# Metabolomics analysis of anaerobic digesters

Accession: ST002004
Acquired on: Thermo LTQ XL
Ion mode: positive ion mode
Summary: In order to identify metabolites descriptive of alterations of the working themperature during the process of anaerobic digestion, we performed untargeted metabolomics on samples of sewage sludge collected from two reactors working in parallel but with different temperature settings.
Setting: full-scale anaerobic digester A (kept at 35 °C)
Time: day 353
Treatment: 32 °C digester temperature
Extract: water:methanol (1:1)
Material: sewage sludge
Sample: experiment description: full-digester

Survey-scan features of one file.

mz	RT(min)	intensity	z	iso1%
309.099	20.18	1.0e4	-	-
98.975	20.20	7.9e3	-	-
164.101	20.21	1.7e4	-	-
164.106	20.23	6.5e4	-	-
372.347	20.24	8.7e3	-	-
288.117	20.26	1.4e4	-	-
267.171	20.26	9.7e3	-	-
165.109	20.27	2.7e5	-	-
325.072	20.27	1.6e4	-	-
326.067	20.27	1.6e4	-	-
167.110	20.27	9.4e3	-	-
66.149	20.27	8.5e3	-	-
268.097	20.29	2.6e4	-	-
237.979	20.29	8.9e3	-	-
56.049	20.30	1.0e4	-	-
131.162	20.30	7.6e3	-	-
81.987	20.32	3.2e4	-	-
158.985	20.35	1.0e4	-	-
77.071	20.36	1.5e4	-	-
288.117	20.36	1.4e4	-	-
218.996	20.36	9.9e3	-	-
138.938	20.38	7.8e3	-	-
114.091	20.39	1.5e4	-	-
98.975	20.39	1.2e4	-	-
118.086	20.41	2.6e4	-	-
112.896	20.42	1.3e4	-	-
546.398	20.42	9.9e3	-	-
372.347	20.42	7.6e3	-	-
325.069	20.53	8.6e3	-	-
80.993	20.53	8.5e3	-	-
83.061	20.53	7.6e3	-	-
81.987	20.54	3.0e4	-	-
208.990	20.56	8.3e3	-	-
155.154	20.56	8.1e3	-	-
286.105	20.57	1.2e4	-	-
104.107	20.57	8.3e3	-	-
180.978	20.59	2.7e4	-	-
105.042	20.59	1.0e4	-	-
165.109	20.60	2.8e5	-	-
77.071	20.60	1.4e4	-	-
163.132	20.60	9.3e3	-	-
212.086	20.63	1.2e4	-	-
164.094	20.63	7.9e3	-	-
286.107	20.66	2.7e4	-	-
364.091	20.66	2.3e4	-	-
83.060	20.66	9.9e3	-	-
146.094	20.68	1.7e4	-	-
218.996	20.68	1.0e4	-	-
268.103	20.69	1.7e4	-	-
104.992	20.69	1.7e4	-	-
222.004	20.71	2.5e4	-	-
286.120	20.71	2.1e4	-	-
288.117	20.71	1.7e4	-	-
240.999	20.71	9.1e3	-	-
326.066	20.72	1.4e4	-	-
158.985	20.74	9.8e3	-	-
567.328	20.75	9.1e3	-	-
105.042	20.78	1.9e4	-	-
118.086	20.80	2.8e4	-	-
112.896	20.80	2.4e4	-	-
120.966	20.80	2.3e4	-	-
81.987	20.81	2.7e4	-	-
330.336	20.81	1.3e4	-	-
306.263	20.84	1.0e4	-	-
194.117	20.84	8.8e3	-	-
118.086	20.87	2.0e4	-	-
204.015	20.87	9.9e3	-	-
124.095	20.89	1.2e4	-	-
326.069	20.89	9.4e3	-	-
207.159	20.90	1.3e4	-	-
302.305	20.92	1.3e4	-	-
146.099	20.93	1.1e4	-	-
83.060	20.93	1.1e4	-	-
69.044	20.93	8.9e3	-	-
164.102	20.96	2.7e4	-	-
112.895	20.96	2.1e4	-	-
77.071	20.96	1.7e4	-	-
131.162	20.98	8.1e3	-	-
164.079	20.99	1.4e4	-	-
164.140	20.99	1.2e4	-	-
286.104	21.01	1.9e4	-	-
391.284	21.01	1.1e4	-	-
80.993	21.01	9.2e3	-	-
79.988	21.01	8.4e3	-	-
158.996	21.02	4.8e4	-	-
77.004	21.02	1.1e4	-	-
267.172	21.02	8.2e3	-	-
165.109	21.04	3.1e5	-	-
286.126	21.04	8.5e3	-	-
114.892	21.04	8.4e3	-	-
167.963	21.04	8.2e3	-	-
325.073	21.05	1.9e4	-	-
64.015	21.07	3.9e5	-	-
309.099	21.07	9.3e3	-	-
101.071	21.08	6.5e4	-	-
372.347	21.08	9.9e3	-	-
146.100	21.08	9.4e3	-	-
354.941	21.08	9.1e3	-	-
306.263	21.08	7.8e3	-	-
164.116	21.10	3.4e4	-	-
164.079	21.10	1.9e4	-	-
455.347	21.10	1.2e4	-	-
164.140	21.11	1.5e4	-	-
222.163	21.11	1.1e4	-	-
164.094	21.11	9.8e3	-	-
164.099	21.13	1.9e4	-	-
138.938	21.13	8.1e3	-	-
459.351	21.13	7.7e3	-	-
112.895	21.14	2.0e4	-	-
286.107	21.14	1.9e4	-	-
146.095	21.14	1.1e4	-	-
168.122	21.14	8.6e3	-	-
546.399	21.16	9.5e3	-	-
164.091	21.16	8.1e3	-	-
117.113	21.17	1.7e4	-	-
278.955	21.19	1.0e4	-	-
80.993	21.19	8.4e3	-	-
204.141	21.20	1.6e4	-	-
105.042	21.23	1.2e4	-	-
164.107	21.25	8.4e4	-	-
81.044	21.25	1.0e4	-	-
326.067	21.26	1.4e4	-	-
288.117	21.26	1.3e4	-	-
153.090	21.26	1.1e4	-	-
166.116	21.26	9.2e3	-	-
309.099	21.26	8.5e3	-	-
64.015	21.28	3.8e5	-	-
268.097	21.28	2.0e4	-	-
289.112	21.28	7.6e3	-	-
375.250	21.29	1.0e4	-	-
204.015	21.29	9.1e3	-	-
114.892	21.29	7.6e3	-	-
165.109	21.31	3.4e5	-	-
178.125	21.31	2.6e4	-	-
325.072	21.31	1.4e4	-	-
164.081	21.31	7.7e3	-	-
164.140	21.32	1.7e4	-	-
382.028	21.32	1.3e4	-	-
164.124	21.32	1.0e4	-	-
60.057	21.32	9.9e3	-	-
415.323	21.32	7.6e3	-	-
207.159	21.34	8.8e3	-	-
240.999	21.34	8.0e3	-	-
164.106	21.37	7.1e4	-	-
164.114	21.37	4.9e4	-	-
286.123	21.37	9.2e3	-	-
104.107	21.38	1.3e4	-	-
166.114	21.40	2.2e4	-	-
286.108	21.43	2.2e4	-	-
326.066	21.43	1.3e4	-	-
200.025	21.44	8.2e3	-	-
64.015	21.46	3.0e5	-	-
146.093	21.46	2.0e4	-	-
325.073	21.47	1.6e4	-	-
60.044	21.49	4.0e5	1	1
176.139	21.49	2.5e4	-	-
164.127	21.49	9.7e3	-	-
182.031	21.49	9.1e3	-	-
455.347	21.50	1.0e4	-	-
165.109	21.52	3.4e5	-	-
269.100	21.52	1.1e4	-	-
151.096	21.52	9.5e3	-	-
64.015	21.53	4.1e5	-	-
287.116	21.53	1.3e5	-	-
372.347	21.53	1.7e4	-	-
105.042	21.53	1.7e4	-	-
59.061	21.53	1.5e4	-	-
77.071	21.53	1.2e4	-	-
83.060	21.53	9.8e3	-	-
120.966	21.55	2.5e4	-	-
112.896	21.55	1.6e4	-	-
286.099	21.55	8.3e3	-	-
114.091	21.58	1.8e4	-	-
65.019	21.58	1.2e4	-	-
194.117	21.58	1.1e4	-	-
109.076	21.58	7.5e3	-	-
104.992	21.59	1.4e4	-	-
507.328	21.59	1.1e4	-	-
286.120	21.61	2.0e4	-	-
59.061	21.61	1.1e4	-	-
114.091	21.62	1.5e4	-	-
222.163	21.62	9.5e3	-	-
59.061	21.64	1.6e4	-	-
164.103	21.65	2.6e4	-	-
172.152	21.65	8.0e3	-	-
204.141	21.67	1.3e4	-	-
124.086	21.67	1.1e4	-	-
117.113	21.68	1.8e4	-	-
326.068	21.68	1.8e4	-	-
64.015	21.70	4.2e5	-	-
287.116	21.70	1.4e5	1	10
164.049	21.70	2.0e4	-	-
286.106	21.70	1.9e4	-	-
463.305	21.70	9.6e3	-	-
77.004	21.70	8.8e3	-	-
240.999	21.70	8.3e3	-	-
194.650	21.70	8.0e3	-	-
60.045	21.70	7.6e3	-	-
112.895	21.71	1.7e4	-	-
391.284	21.71	1.0e4	-	-
81.044	21.71	1.0e4	-	-
59.059	21.73	1.9e4	-	-
146.093	21.76	2.6e4	-	-
455.350	21.76	8.8e3	-	-
101.071	21.77	7.7e4	-	-
546.399	21.77	8.1e3	-	-
372.347	21.77	7.9e3	-	-
98.975	21.77	7.5e3	-	-
316.985	21.79	8.9e3	-	-
150.094	21.82	1.4e4	-	-
66.149	21.85	7.7e3	-	-
164.106	21.86	6.3e4	-	-
155.154	21.86	8.2e3	-	-
166.116	21.86	8.0e3	-	-
124.095	21.88	1.5e4	-	-
164.123	21.88	1.2e4	-	-
200.023	21.89	3.1e5	-	-
64.016	21.89	8.6e3	-	-
79.991	21.89	8.4e3	-	-
95.060	21.89	7.6e3	-	-
104.992	21.91	1.4e4	-	-
123.091	21.92	3.8e5	-	-
64.015	21.92	3.6e5	-	-
288.117	21.92	1.5e4	-	-
56.049	21.92	8.7e3	-	-
69.044	21.92	7.7e3	-	-
146.094	21.95	2.5e4	-	-
212.086	22.00	1.2e4	-	-
195.122	22.00	7.7e3	-	-
286.128	22.00	7.6e3	-	-
268.103	22.01	1.6e4	-	-
207.159	22.01	9.0e3	-	-
146.099	22.03	1.1e4	-	-
289.113	22.03	7.9e3	-	-
164.089	22.03	7.7e3	-	-
114.091	22.04	1.4e4	-	-
112.895	22.06	2.0e4	-	-
164.140	22.06	1.7e4	-	-
104.992	22.06	1.5e4	-	-
286.099	22.06	8.0e3	-	-
164.103	22.07	3.9e4	-	-
242.087	22.07	1.8e4	-	-
455.348	22.07	1.3e4	-	-
330.336	22.07	1.2e4	-	-
96.921	22.07	1.1e4	-	-
286.124	22.07	9.0e3	-	-
482.404	22.07	7.6e3	-	-
164.100	22.09	1.7e4	-	-
326.067	22.10	1.2e4	-	-
81.044	22.10	9.4e3	-	-
64.015	22.12	3.1e5	-	-
164.106	22.12	6.0e4	-	-
164.116	22.12	3.5e4	-	-
114.892	22.12	8.9e3	-	-
378.321	22.12	7.9e3	-	-
123.091	22.18	4.1e5	-	-
178.125	22.18	2.6e4	-	-
81.987	22.18	2.4e4	-	-
302.305	22.18	1.3e4	-	-
165.109	22.19	3.1e5	-	-
59.061	22.19	1.3e4	-	-
325.069	22.19	8.0e3	-	-
64.015	22.21	3.4e5	-	-
463.304	22.21	1.1e4	-	-
165.106	22.23	1.7e4	-	-
212.086	22.24	1.2e4	-	-
325.072	22.26	1.8e4	-	-
105.042	22.26	9.4e3	-	-
166.112	22.27	1.6e4	-	-
268.097	22.29	2.3e4	-	-
164.106	22.32	8.8e4	-	-
146.094	22.33	2.0e4	-	-
158.996	22.35	2.3e4	-	-
164.140	22.35	8.2e3	-	-
247.209	22.36	8.7e3	-	-
64.015	22.38	3.4e5	-	-
358.367	22.38	1.4e4	-	-
384.081	22.38	8.5e3	-	-
136.940	22.39	3.1e4	-	-
170.128	22.41	2.2e4	-	-
166.113	22.41	1.7e4	-	-
325.072	22.41	1.4e4	-	-
77.071	22.41	1.0e4	-	-
120.966	22.42	2.5e4	-	-
286.107	22.42	1.8e4	-	-
182.031	22.42	8.3e3	-	-
309.098	22.42	7.5e3	-	-
164.107	22.44	1.1e5	-	-
74.096	22.44	8.9e4	-	-
164.118	22.45	1.9e4	-	-
164.100	22.45	1.7e4	-	-
105.042	22.45	9.8e3	-	-
60.044	22.47	4.0e5	-	-
164.103	22.47	3.3e4	-	-
165.109	22.48	3.3e5	-	-
326.066	22.48	1.2e4	-	-
328.320	22.50	7.8e3	-	-
286.108	22.53	2.2e4	-	-
286.120	22.53	2.1e4	-	-
286.123	22.53	1.3e4	-	-
164.079	22.53	9.4e3	-	-
123.091	22.56	3.7e5	-	-
166.106	22.57	2.1e5	-	-
120.966	22.57	1.6e4	-	-
123.091	22.59	3.9e5	-	-
81.987	22.59	2.2e4	-	-
411.322	22.59	1.0e4	-	-
59.061	22.62	1.8e4	-	-
60.044	22.63	4.0e5	-	-
64.015	22.63	3.5e5	-	-
398.002	22.65	1.2e4	-	-
104.992	22.66	1.6e4	-	-
164.129	22.66	1.0e4	-	-
609.175	22.66	9.6e3	-	-
105.042	22.69	1.5e4	-	-
183.047	22.69	8.0e3	-	-
165.109	22.71	2.9e5	-	-
256.964	22.71	8.2e3	-	-
286.124	22.72	9.7e3	-	-
81.987	22.74	2.4e4	-	-
382.028	22.74	1.0e4	-	-
164.096	22.74	9.7e3	-	-
140.001	22.75	8.1e4	-	-
88.075	22.75	7.9e4	-	-
164.114	22.77	7.1e4	-	-
96.921	22.77	1.3e4	-	-
104.992	22.77	1.3e4	-	-
60.044	22.78	3.4e5	-	-
164.140	22.78	1.9e4	-	-
167.110	22.78	1.2e4	-	-
80.993	22.78	9.7e3	-	-
164.079	22.80	1.9e4	-	-
79.990	22.81	7.7e3	-	-
64.015	22.84	3.7e5	-	-
181.028	22.84	1.0e5	-	-
164.107	22.84	9.4e4	-	-
178.125	22.84	2.6e4	-	-
164.119	22.84	1.4e4	-	-
151.096	22.84	9.8e3	-	-
503.376	22.84	7.8e3	-	-
112.895	22.86	1.9e4	-	-
146.094	22.86	1.9e4	-	-
81.044	22.86	8.5e3	-	-
146.099	22.87	1.2e4	-	-
206.991	22.87	7.6e3	-	-
123.091	22.92	3.4e5	-	-
146.094	22.93	1.2e4	-	-
104.992	22.95	1.0e4	-	-
60.044	22.96	4.0e5	-	-
268.097	22.96	2.0e4	-	-
178.125	22.98	1.9e4	-	-
112.895	23.01	2.1e4	-	-
164.171	23.01	1.6e4	-	-
164.049	23.01	1.5e4	-	-
288.117	23.02	1.2e4	-	-
165.109	23.04	3.2e5	-	-
164.117	23.04	2.8e4	-	-
105.042	23.04	1.1e4	-	-
164.120	23.05	1.7e4	-	-
415.324	23.05	7.7e3	-	-
64.015	23.07	3.2e5	-	-
325.072	23.07	1.7e4	-	-
326.067	23.07	1.1e4	-	-
146.099	23.07	1.1e4	-	-
165.109	23.08	3.2e5	-	-
286.122	23.08	1.2e4	-	-
155.087	23.08	1.0e4	-	-
378.321	23.08	9.3e3	-	-
247.210	23.08	8.9e3	-	-
286.120	23.10	1.8e4	-	-
164.140	23.10	8.8e3	-	-
60.044	23.11	3.8e5	-	-
281.188	23.11	7.6e3	-	-
192.141	23.13	3.7e4	-	-
268.096	23.13	9.4e3	-	-
345.170	23.13	7.7e3	-	-
167.110	23.14	1.1e4	-	-
146.093	23.16	1.4e4	-	-
60.044	23.18	3.6e5	-	-
166.116	23.21	8.8e3	-	-
609.175	23.24	8.6e3	-	-
398.004	23.24	8.3e3	-	-
449.216	23.25	1.1e4	-	-
435.252	23.25	7.7e3	-	-
164.100	23.27	1.3e4	-	-
164.091	23.27	8.1e3	-	-
370.331	23.30	7.7e3	-	-
60.044	23.31	3.3e5	-	-
114.892	23.31	1.2e4	-	-
64.015	23.33	3.2e5	-	-
81.987	23.33	2.1e4	-	-
224.128	23.33	8.2e3	-	-
165.109	23.34	2.8e5	-	-
96.921	23.36	1.2e4	-	-
164.106	23.39	7.5e4	-	-
104.992	23.39	1.3e4	-	-
124.087	23.39	7.7e3	-	-
105.042	23.40	1.2e4	-	-
66.149	23.40	8.5e3	-	-
309.099	23.40	7.7e3	-	-
